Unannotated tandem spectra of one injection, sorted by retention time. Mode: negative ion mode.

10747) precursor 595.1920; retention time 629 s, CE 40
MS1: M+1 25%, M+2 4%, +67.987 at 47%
112.985  847 / 152.995  149 / 180.974  66 / 248.964  69 / 255.233  999 / 300.978  95 / 323.220  203 / 391.225  290 / 459.213  454

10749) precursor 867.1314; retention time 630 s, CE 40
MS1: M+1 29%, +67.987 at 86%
255.237  243 / 301.001  999 / 428.690  181 / 484.588  186 / 710.562  267 / 811.624  189 / 857.893  173

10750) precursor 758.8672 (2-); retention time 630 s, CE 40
115.554  120 / 152.995  298 / 167.289  129 / 170.382  121 / 171.102  808 / 172.105  272 / 241.012  609 / 250.989  132 / 255.232  486 / 256.236  422 / 263.270  141 / 284.983  132 / 300.997  999 / 346.731  129 / 428.449  134 / 710.471  191 / 710.598  279 / 726.395  860 / 1103.454  156 / 1280.492  145 / 1304.491  170

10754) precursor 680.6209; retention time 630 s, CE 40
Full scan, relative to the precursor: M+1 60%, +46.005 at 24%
115.006  52 / 198.913  53 / 216.946  504 / 253.219  62 / 265.224  58 / 301.001  118 / 335.337  71 / 337.349  347 / 383.360  175 / 415.819  65 / 437.170  58 / 438.405  111 / 680.621  999

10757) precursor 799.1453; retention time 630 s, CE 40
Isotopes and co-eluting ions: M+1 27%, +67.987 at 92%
99.994  149 / 300.996  999 / 451.286  158 / 711.277  276 / 760.658  176

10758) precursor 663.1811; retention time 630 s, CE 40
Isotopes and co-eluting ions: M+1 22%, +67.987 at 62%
67.953  120 / 112.985  693 / 152.996  134 / 180.975  147 / 243.004  127 / 255.236  583 / 300.990  999 / 380.699  125 / 391.227  130 / 459.221  343 / 471.724  136

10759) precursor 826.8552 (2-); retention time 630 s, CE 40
185.774  57 / 215.193  773 / 231.318  58 / 248.635  56 / 279.233  999 / 301.000  150 / 521.102  77 / 766.541  860 / 1541.936  64

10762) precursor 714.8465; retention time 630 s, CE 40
78.958  377 / 152.995  388 / 255.233  999 / 279.234  47 / 300.968  50 / 301.012  58

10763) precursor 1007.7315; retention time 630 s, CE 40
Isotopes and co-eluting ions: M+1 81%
192.055  122 / 221.760  220 / 236.990  119 / 255.236  339 / 279.233  999 / 300.987  688 / 301.046  169 / 301.097  135 / 543.807  119 / 629.672  159 / 641.271  136 / 682.447  165 / 711.757  150 / 1007.734  769

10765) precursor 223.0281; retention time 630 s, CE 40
74.990  77 / 93.000  30 / 116.996  7 / 149.009  68 / 154.995  6 / 182.990  9 / 202.996  8 / 206.996  39 / 223.028  999

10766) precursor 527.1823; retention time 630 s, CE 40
112.985  331 / 152.995  152 / 255.233  999 / 323.220  170 / 391.226  364 / 459.213  457

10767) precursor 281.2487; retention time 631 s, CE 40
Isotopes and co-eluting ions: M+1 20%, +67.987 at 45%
240.993  6 / 281.249  999

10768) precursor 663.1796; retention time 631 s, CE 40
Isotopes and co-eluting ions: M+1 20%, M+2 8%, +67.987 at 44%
112.985  323 / 214.180  999 / 255.233  347 / 286.072  71 / 300.991  306 / 327.011  82 / 459.221  260

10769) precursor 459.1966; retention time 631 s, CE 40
152.995  176 / 255.233  999 / 391.226  587

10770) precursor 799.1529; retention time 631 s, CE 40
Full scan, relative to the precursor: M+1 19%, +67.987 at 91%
68.003  207 / 73.010  244 / 112.986  301 / 300.970  934 / 301.013  999 / 514.223  252 / 603.431  273 / 710.498  287 / 710.621  463

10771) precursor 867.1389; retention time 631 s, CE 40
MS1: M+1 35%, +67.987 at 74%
300.966  397 / 301.008  999 / 307.335  158 / 710.750  350 / 710.873  230

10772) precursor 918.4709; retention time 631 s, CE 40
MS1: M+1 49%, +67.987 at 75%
68.999  69 / 132.933  71 / 213.919  999 / 213.945  115 / 295.819  87 / 300.973  154 / 301.012  112 / 404.728  67 / 628.118  73 / 714.517  74

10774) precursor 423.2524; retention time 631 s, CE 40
78.958  455 / 96.969  76 / 128.872  46 / 152.995  999 / 165.057  65 / 203.071  340 / 218.095  571 / 221.741  71 / 221.762  70 / 222.163  50 / 255.237  136 / 278.989  49 / 300.985  58 / 355.323  590 / 423.254  99

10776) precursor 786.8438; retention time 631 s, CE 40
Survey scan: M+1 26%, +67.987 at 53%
163.881  159 / 190.088  191 / 229.890  191 / 300.966  579 / 301.008  999 / 687.654  210 / 710.592  493

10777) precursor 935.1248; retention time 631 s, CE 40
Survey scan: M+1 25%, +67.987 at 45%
197.931  252 / 259.734  267 / 300.966  580 / 301.007  999 / 666.448  307 / 780.199  286

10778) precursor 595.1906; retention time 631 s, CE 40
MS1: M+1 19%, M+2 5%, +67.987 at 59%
78.958  114 / 112.985  854 / 152.995  236 / 180.974  58 / 248.963  46 / 255.233  999 / 300.968  91 / 301.009  143 / 323.222  160 / 391.227  434 / 459.212  616

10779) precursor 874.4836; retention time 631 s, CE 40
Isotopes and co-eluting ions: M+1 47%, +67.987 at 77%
84.958  130 / 88.903  149 / 170.146  152 / 300.982  999 / 441.174  197 / 538.214  152 / 584.042  156 / 590.907  160 / 618.327  158 / 710.566  249

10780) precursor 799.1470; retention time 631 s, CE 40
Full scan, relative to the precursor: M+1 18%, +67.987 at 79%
88.097  198 / 300.977  999 / 309.096  187 / 448.111  205 / 628.054  272 / 711.418  361

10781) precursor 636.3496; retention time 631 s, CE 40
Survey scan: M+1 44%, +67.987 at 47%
107.144  128 / 112.985  213 / 140.150  126 / 300.999  999 / 327.135  119

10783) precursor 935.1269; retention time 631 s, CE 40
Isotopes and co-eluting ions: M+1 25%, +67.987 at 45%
87.022  198 / 93.115  188 / 103.992  203 / 129.084  180 / 169.814  212 / 240.219  189 / 300.982  999 / 355.327  203 / 546.896  219 / 566.168  194 / 746.242  200

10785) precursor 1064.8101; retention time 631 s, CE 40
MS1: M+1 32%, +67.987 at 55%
181.955  276 / 221.747  494 / 221.768  297 / 300.960  570 / 301.018  999 / 575.437  270 / 711.045  226

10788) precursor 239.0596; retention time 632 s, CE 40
74.990  54 / 91.021  65 / 102.956  345 / 223.028  999

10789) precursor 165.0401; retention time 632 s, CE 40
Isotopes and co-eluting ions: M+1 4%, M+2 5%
74.990  68 / 149.009  999 / 165.040  311

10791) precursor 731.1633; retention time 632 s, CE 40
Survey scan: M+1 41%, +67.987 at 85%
67.031  382 / 68.093  296 / 88.048  340 / 91.001  310 / 112.985  444 / 152.996  383 / 167.915  333 / 194.925  276 / 227.013  327 / 255.237  999 / 300.977  762 / 451.051  333

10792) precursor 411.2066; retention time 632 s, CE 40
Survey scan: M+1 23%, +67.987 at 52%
58.989  14 / 76.940  13 / 79.107  12 / 90.971  17 / 118.965  84 / 146.962  50 / 160.976  102 / 201.012  17 / 206.899  29 / 210.926  16 / 274.888  17 / 281.253  61 / 300.989  59 / 316.287  15 / 361.176  22 / 375.307  15 / 379.183  33 / 381.196  133 / 383.215  38 / 411.207  999

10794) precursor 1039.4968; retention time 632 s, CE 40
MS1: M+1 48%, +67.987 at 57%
175.806  112 / 300.980  999 / 331.726  110 / 435.354  130 / 436.426  118 / 457.265  111 / 710.659  263

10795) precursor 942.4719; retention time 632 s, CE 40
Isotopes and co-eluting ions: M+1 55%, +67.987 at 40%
87.961  87 / 135.057  66 / 178.033  79 / 186.981  64 / 214.865  999 / 279.236  82 / 300.995  291 / 643.895  81

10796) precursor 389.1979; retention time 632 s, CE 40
81.033  303 / 96.959  305 / 108.021  73 / 123.044  999 / 214.839  116 / 214.879  114 / 221.756  68 / 300.987  93 / 321.211  844 / 361.317  88

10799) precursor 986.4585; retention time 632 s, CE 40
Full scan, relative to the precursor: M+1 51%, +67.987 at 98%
141.123  207 / 284.721  238 / 300.990  999 / 392.298  206 / 600.041  224 / 813.876  220 / 974.008  256

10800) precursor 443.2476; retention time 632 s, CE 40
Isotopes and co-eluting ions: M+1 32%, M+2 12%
102.956  149 / 238.932  71 / 300.975  52 / 359.154  999 / 427.216  484 / 443.248  256

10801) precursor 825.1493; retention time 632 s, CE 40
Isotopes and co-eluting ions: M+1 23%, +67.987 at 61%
99.966  85 / 112.985  233 / 180.975  103 / 213.095  97 / 268.831  92 / 300.990  999 / 710.052  163 / 710.173  230 / 743.901  100 / 767.806  109 / 768.372  100 / 772.829  104

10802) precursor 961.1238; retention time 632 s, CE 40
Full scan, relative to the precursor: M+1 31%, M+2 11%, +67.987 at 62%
112.985  376 / 226.083  305 / 300.972  999 / 301.015  788 / 315.959  298 / 709.865  441

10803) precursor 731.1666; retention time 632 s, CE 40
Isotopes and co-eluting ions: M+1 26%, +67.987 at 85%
193.096  157 / 255.236  529 / 300.965  351 / 301.007  999 / 372.858  184 / 709.626  415 / 709.754  189

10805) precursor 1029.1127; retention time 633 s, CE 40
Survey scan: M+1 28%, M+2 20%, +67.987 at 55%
193.955  209 / 238.998  202 / 283.692  235 / 301.005  999 / 466.843  204 / 690.934  203 / 710.258  381

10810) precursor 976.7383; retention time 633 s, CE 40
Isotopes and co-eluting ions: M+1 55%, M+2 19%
78.958  207 / 152.997  54 / 213.983  509 / 214.008  87 / 255.233  417 / 279.233  999 / 300.994  156 / 976.740  804

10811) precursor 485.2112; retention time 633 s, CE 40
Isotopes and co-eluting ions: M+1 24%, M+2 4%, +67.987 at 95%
112.984  913 / 180.972  69 / 281.249  815 / 349.236  999

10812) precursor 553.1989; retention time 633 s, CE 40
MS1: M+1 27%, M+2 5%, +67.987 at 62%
112.985  999 / 180.973  138 / 248.962  65 / 281.249  433 / 349.236  661 / 417.225  81

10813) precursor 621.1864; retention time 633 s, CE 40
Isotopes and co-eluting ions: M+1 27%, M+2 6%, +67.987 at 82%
54.002  71 / 96.987  78 / 112.984  999 / 180.974  144 / 248.963  163 / 281.248  505 / 300.982  562 / 349.236  597 / 404.127  89 / 417.227  146 / 522.352  98

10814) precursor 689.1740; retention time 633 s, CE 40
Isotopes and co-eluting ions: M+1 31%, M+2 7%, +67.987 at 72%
81.917  143 / 112.985  925 / 180.975  279 / 182.816  129 / 227.219  150 / 248.964  305 / 281.251  310 / 300.997  999 / 349.240  293 / 643.899  144

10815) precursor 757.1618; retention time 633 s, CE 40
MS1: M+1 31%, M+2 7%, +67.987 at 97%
55.893  131 / 72.018  131 / 76.885  123 / 80.950  161 / 109.031  173 / 112.985  390 / 134.855  129 / 140.075  134 / 156.045  162 / 171.103  187 / 180.973  176 / 261.819  135 / 271.156  132 / 281.249  188 / 300.962  265 / 301.004  999 / 392.072  163 / 711.597  425

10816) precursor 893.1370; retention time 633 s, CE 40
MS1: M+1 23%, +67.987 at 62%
203.068  128 / 208.965  109 / 214.803  609 / 214.830  999 / 233.086  107 / 242.803  118 / 289.720  160 / 300.990  477 / 430.888  109

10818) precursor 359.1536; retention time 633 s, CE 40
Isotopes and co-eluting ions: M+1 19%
69.892  11 / 112.986  33 / 197.242  11 / 215.201  18 / 215.242  46 / 215.273  13 / 217.074  15 / 221.743  22 / 221.763  15 / 222.965  27 / 250.997  11 / 277.079  25 / 298.995  12 / 301.000  14 / 357.142  15 / 359.154  999

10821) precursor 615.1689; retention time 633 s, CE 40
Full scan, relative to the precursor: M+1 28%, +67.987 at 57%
146.962  539 / 211.189  612 / 267.940  466 / 300.970  833 / 301.008  929 / 410.015  488 / 411.208  999

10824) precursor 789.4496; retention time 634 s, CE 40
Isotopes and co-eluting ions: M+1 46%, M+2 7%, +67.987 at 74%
57.905  122 / 71.057  115 / 112.986  559 / 181.779  113 / 264.839  139 / 281.249  999 / 284.272  143 / 288.979  116 / 300.973  778 / 301.016  360 / 349.236  930 / 585.494  252 / 711.501  364

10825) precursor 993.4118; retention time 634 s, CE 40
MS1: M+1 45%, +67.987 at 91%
77.923  123 / 94.862  114 / 102.078  102 / 159.176  151 / 190.829  116 / 281.252  154 / 300.979  999 / 368.188  117 / 528.424  124 / 572.485  123 / 712.179  257

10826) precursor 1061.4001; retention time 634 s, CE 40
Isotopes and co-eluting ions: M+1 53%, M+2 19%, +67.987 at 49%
159.163  188 / 281.251  376 / 301.004  999 / 358.951  220 / 542.190  207

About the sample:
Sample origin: Triticum aestivum
Mass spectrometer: Thermo Q Exactive HF-X Orbitrap
This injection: method: negative polarity, C18; material: grain; strain: Zhoumai 22; extract: 80% methanol; chromatography: Reversed phase; Thermo Hypersil GOLD C18 (100 x 2.1mm, 1.9um); cultivar: ZM22
Dataset: Comparative untargeted metabolomics analysis the wheat grains in cultivars zhengmai 7698 and zhoumai 22
